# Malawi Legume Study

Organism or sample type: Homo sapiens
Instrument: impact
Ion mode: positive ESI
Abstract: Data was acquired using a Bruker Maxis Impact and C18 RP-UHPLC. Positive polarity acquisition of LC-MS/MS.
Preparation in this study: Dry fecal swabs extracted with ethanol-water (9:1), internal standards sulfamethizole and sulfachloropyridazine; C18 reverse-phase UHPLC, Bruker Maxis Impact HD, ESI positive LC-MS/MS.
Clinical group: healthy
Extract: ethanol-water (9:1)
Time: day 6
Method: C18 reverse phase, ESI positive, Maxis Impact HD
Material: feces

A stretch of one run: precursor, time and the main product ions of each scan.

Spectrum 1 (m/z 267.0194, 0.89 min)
"101.060","8.8" "127.074","7.8" "135.034","12.2" "140.943","8.8" "140.993","10.0" "169.088","7.8" "170.165","8.8" "181.020","12.9" "193.014","17.6" "194.024","11.6" "195.028","7.8" "207.028","8.1" "211.030","100.0" "215.051","11.0" "219.019","8.5" "229.038","12.2" "230.043","13.8" "238.084","10.3" "244.033","9.4" "254.083","11.3" "257.031","45.8" "267.017","8.1"

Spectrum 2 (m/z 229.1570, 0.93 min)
"83.082","13.8" "86.098","34.2" "105.029","7.7" "116.070","94.1" "117.071","6.8" "132.101","5.8" "136.951","6.2" "146.961","5.8" "163.942","6.2" "168.922","4.9" "177.016","6.5" "204.964","6.2" "210.988","7.7" "211.107","11.4" "215.025","5.2" "229.156","100.0"

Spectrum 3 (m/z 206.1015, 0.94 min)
"115.052","2.3" "118.064","13.3" "130.067","6.7" "132.080","8.9" "133.081","2.3" "142.067","2.0" "143.073","4.5" "144.079","7.4" "146.061","49.9" "147.063","3.1" "159.093","5.4" "160.096","2.3" "170.062","4.8" "188.071","100.0" "189.071","12.2"

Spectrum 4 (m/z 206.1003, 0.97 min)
"118.064","11.6" "119.069","5.2" "132.078","2.9" "142.068","3.2" "143.071","6.2" "144.080","9.5" "146.060","42.1" "155.062","2.3" "159.092","7.3" "170.059","4.3" "188.070","100.0" "189.075","9.8"

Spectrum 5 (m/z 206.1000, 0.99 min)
"115.052","2.1" "117.061","2.7" "118.064","17.1" "132.082","5.6" "142.066","2.3" "143.074","2.1" "144.083","7.3" "146.059","34.0" "147.063","3.2" "159.092","5.4" "160.076","2.1" "170.060","3.7" "188.071","100.0" "189.074","12.6"

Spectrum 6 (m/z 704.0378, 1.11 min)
"138.057","4.6" "198.920","6.6" "397.491","6.6" "470.873","7.1" "473.660","7.1" "508.887","5.6" "528.971","7.5" "536.537","9.2" "545.292","6.3" "569.396","6.6" "580.900","5.6" "587.809","8.0" "598.990","5.4" "602.073","7.5" "622.068","5.8" "625.712","5.8" "643.933","11.7" "644.011","100.0" "645.017","14.8" "645.045","14.1" "647.817","7.1" "650.009","5.1"

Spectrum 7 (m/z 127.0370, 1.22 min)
"84.959","69.2" "85.962","15.7" "86.095","4.1" "103.968","5.7" "110.031","8.1" "112.966","6.2" "114.030","6.2" "120.982","5.3" "122.977","4.1" "127.038","100.0"

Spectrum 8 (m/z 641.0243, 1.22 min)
"203.103","90.2" "211.908","49.2" "225.937","37.7" "242.947","34.4" "280.861","34.4" "314.860","59.0" "354.992","36.1" "397.965","36.1" "424.941","60.6" "450.084","80.3" "485.791","39.4" "532.377","47.5" "537.732","54.1" "562.005","70.5" "562.556","36.1" "570.179","59.0" "578.006","37.7" "596.071","41.0" "602.023","52.4" "603.473","37.7" "638.968","62.3" "641.020","100.0"

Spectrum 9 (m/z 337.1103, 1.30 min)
"138.053","69.4" "201.885","100.0" "221.096","83.3" "241.061","47.2" "252.776","58.3" "256.914","55.6" "261.033","58.3" "273.072","61.1" "276.080","44.4" "279.043","58.3" "293.309","61.1" "293.926","72.2" "311.951","91.6" "313.202","55.6" "316.932","63.9" "317.192","44.4" "328.373","80.5" "330.915","52.8" "331.108","50.0" "331.217","47.2" "335.225","50.0"

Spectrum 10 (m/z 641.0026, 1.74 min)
"138.053","47.2" "171.950","45.3" "335.397","49.0" "336.954","50.9" "399.332","41.5" "408.726","45.3" "424.742","66.0" "430.231","52.8" "474.832","62.3" "475.988","52.8" "478.880","88.7" "495.045","60.4" "498.003","49.0" "520.872","47.2" "523.415","64.2" "551.076","71.7" "559.212","41.5" "565.011","41.5" "574.403","43.4" "601.953","47.2" "602.022","86.8" "641.000","100.0"

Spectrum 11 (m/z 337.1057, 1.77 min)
"86.096","4.8" "98.971","2.7" "112.995","3.0" "140.975","3.0" "155.901","2.7" "156.980","3.4" "182.894","3.0" "194.034","4.5" "226.091","3.7" "231.122","3.3" "241.037","2.7" "249.046","2.7" "266.916","4.2" "283.099","3.0" "296.932","3.1" "307.013","3.7" "309.969","3.4" "313.199","3.4" "317.045","2.8" "332.227","3.5" "335.173","2.7" "337.107","100.0"

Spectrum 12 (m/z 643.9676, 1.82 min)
"134.941","29.4" "213.114","16.0" "231.077","16.0" "311.931","18.5" "331.020","28.6" "340.669","20.2" "350.108","17.6" "366.050","28.6" "382.098","20.2" "401.986","16.8" "404.829","17.6" "409.873","17.6" "420.200","19.3" "491.558","31.9" "505.814","18.5" "538.123","25.2" "602.013","21.8" "602.049","56.3" "622.031","22.7" "622.996","18.5" "641.015","100.0" "641.508","16.8"
